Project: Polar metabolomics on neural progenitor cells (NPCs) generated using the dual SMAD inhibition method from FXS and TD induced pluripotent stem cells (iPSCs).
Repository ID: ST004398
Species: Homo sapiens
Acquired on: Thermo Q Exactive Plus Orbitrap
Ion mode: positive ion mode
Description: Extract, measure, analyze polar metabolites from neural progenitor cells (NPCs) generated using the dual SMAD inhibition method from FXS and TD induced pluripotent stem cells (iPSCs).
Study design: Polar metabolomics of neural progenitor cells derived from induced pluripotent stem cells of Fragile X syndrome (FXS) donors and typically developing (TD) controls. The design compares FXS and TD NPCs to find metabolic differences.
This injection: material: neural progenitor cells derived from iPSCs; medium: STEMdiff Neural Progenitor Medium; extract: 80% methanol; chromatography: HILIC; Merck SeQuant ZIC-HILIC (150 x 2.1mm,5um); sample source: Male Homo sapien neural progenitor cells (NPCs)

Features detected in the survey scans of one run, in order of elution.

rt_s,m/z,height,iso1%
796,91.030,6.9e4,-
796,213.148,5.0e4,-
796,269.247,4.7e4,-
797,215.223,3.6e4,-
799,175.131,1.7e5,-
799,199.108,5.7e4,-
799,130.123,5.2e4,-
799,129.070,4.9e4,-
800,187.097,4.9e4,-
800,150.066,4.8e4,-
800,208.170,4.1e4,-
802,218.984,9.4e4,-
802,277.073,6.4e4,-
802,186.149,6.3e4,-
802,191.093,5.7e4,-
802,99.067,5.3e4,-
802,159.100,4.3e4,-
802,225.196,4.1e4,-
802,93.070,3.6e4,-
803,175.145,6.4e4,-
803,377.229,5.6e4,-
804,190.050,6.5e4,-
804,205.004,5.4e4,-
806,271.227,5.5e4,-
806,169.086,4.7e4,-
806,121.101,4.1e4,-
806,303.921,3.9e4,-
807,300.984,4.2e4,-
807,111.081,3.4e4,-
809,207.138,5.5e4,-
810,242.999,6.1e4,-
810,175.046,3.9e4,-
812,156.150,4.5e4,-
812,142.052,4.0e4,-
812,202.144,3.6e4,-
813,203.007,3.2e5,-
813,197.129,5.5e4,-
813,256.263,4.6e4,-
813,95.050,4.5e4,-
813,236.149,4.1e4,-
813,254.175,4.0e4,-
813,163.033,3.8e4,-
814,217.950,6.7e4,-
814,193.108,6.2e4,-
814,297.242,4.2e4,-
814,171.139,4.2e4,-
814,113.060,3.8e4,-
814,196.126,3.8e4,-
814,158.922,3.8e4,-
816,197.008,4.5e4,-
816,124.052,4.4e4,-
816,125.096,3.7e4,-
817,141.077,4.0e4,-
819,238.167,4.3e4,-
819,123.117,4.1e4,-
819,322.077,3.2e4,-
822,85.040,4.7e4,-
822,184.133,4.2e4,-
822,140.071,3.9e4,-
822,255.232,3.9e4,-
822,201.160,3.5e4,-
823,252.163,1.4e5,-
823,325.143,5.6e4,-
823,214.099,4.4e4,-
823,204.123,4.0e4,-
823,187.097,4.0e4,-
824,201.973,1.6e5,-
824,185.154,5.6e4,-
824,120.089,5.5e4,-
824,171.157,4.8e4,-
824,436.342,4.4e4,-
824,222.149,4.2e4,-
824,198.124,4.2e4,-
824,239.106,3.8e4,-
824,130.123,3.7e4,-
826,223.154,4.6e4,-
826,275.175,4.4e4,-
826,111.081,3.1e4,-
827,124.053,5.2e4,-
827,454.870,4.5e4,-
827,232.169,4.2e4,-
827,192.102,4.1e4,-
827,182.092,4.0e4,-
829,176.093,4.9e4,-
829,179.990,4.0e4,-
830,257.153,3.7e4,-
832,107.086,4.1e4,-
832,197.117,4.1e4,-
832,199.097,3.2e4,-
833,244.902,4.6e4,-
833,142.098,3.6e4,-
833,123.117,3.5e4,-
833,108.081,3.4e4,-
835,115.054,5.5e4,-
835,129.070,4.0e4,-
835,197.128,3.9e4,-
835,173.082,2.9e4,-
836,325.143,4.8e4,-
836,199.133,4.1e4,-
837,99.044,5.1e4,-
837,216.123,4.9e4,-
837,186.008,4.0e4,-
839,285.200,4.4e4,-
839,141.077,3.4e4,-
840,238.167,4.4e4,-
842,106.087,4.8e4,-
842,121.101,4.3e4,-
842,251.070,4.1e4,-
842,147.055,3.8e4,-
842,209.117,3.4e4,-
843,184.133,4.6e4,-
843,170.081,3.7e4,-
845,171.157,4.5e4,-
845,300.891,4.4e4,-
845,115.076,4.3e4,-
845,274.994,4.1e4,-
845,161.082,4.0e4,-
845,137.025,3.8e4,-
846,153.066,5.0e4,-
846,196.118,4.6e4,-
846,135.067,4.5e4,-
846,229.235,3.9e4,-
846,78.956,3.8e4,-
846,204.007,3.7e4,-
847,158.922,3.9e4,-
847,215.158,3.3e4,-
849,160.181,4.2e4,-
850,83.050,4.1e4,-
850,97.085,3.9e4,-
850,126.103,3.8e4,-
850,297.242,3.4e4,-
850,181.097,3.3e4,-
852,165.070,4.5e4,-
853,150.066,5.0e4,-
853,226.180,5.0e4,-
853,255.159,4.7e4,-
855,124.004,3.6e4,-
856,91.030,4.4e4,-
856,175.131,3.9e4,-
858,101.035,4.7e4,-
858,148.060,3.9e4,-
858,127.112,3.3e4,-
859,233.968,3.4e4,-
860,139.098,5.2e4,-
860,219.989,3.7e4,-
860,183.149,3.5e4,-
860,197.117,3.5e4,-
862,223.154,4.8e4,-
862,125.096,4.7e4,-
862,137.107,3.8e4,-
862,147.055,3.6e4,-
862,192.102,3.4e4,-
863,215.154,9.8e4,-
863,171.142,4.3e4,-
863,199.108,4.1e4,-
863,123.051,4.1e4,-
863,436.342,3.9e4,-
863,171.138,3.6e4,-
865,151.112,4.8e4,-
865,176.093,3.7e4,-
866,239.106,1.6e5,-
866,132.077,1.4e5,-
866,220.118,6.2e4,-
866,303.921,4.3e4,-
866,97.085,4.2e4,-
866,137.096,4.1e4,-
866,285.200,3.8e4,-
868,129.070,4.4e4,-
868,297.242,4.4e4,-
868,108.081,3.9e4,-
868,212.106,3.7e4,-
868,302.196,3.5e4,-
869,121.101,5.0e4,-
869,166.123,4.6e4,-
869,75.094,4.1e4,-
869,373.322,4.1e4,-
869,109.065,4.1e4,-
869,142.098,3.8e4,-
871,205.004,4.4e4,-
871,255.232,4.1e4,-
871,175.112,4.0e4,-
872,182.092,4.1e4,-
872,183.138,4.0e4,-
872,196.126,3.9e4,-
873,284.295,3.2e4,-
875,196.118,4.2e4,-
875,192.102,3.3e4,-
876,258.170,4.5e4,-
876,165.071,4.3e4,-
876,133.086,4.1e4,-
876,161.082,3.7e4,-
876,204.123,3.7e4,-
878,147.076,4.8e5,-
878,239.106,3.6e5,-
878,417.377,6.0e4,-
878,448.290,4.8e4,-
878,362.211,4.3e4,-
878,398.232,3.8e4,-
878,219.186,3.2e4,-
879,125.096,4.2e4,-
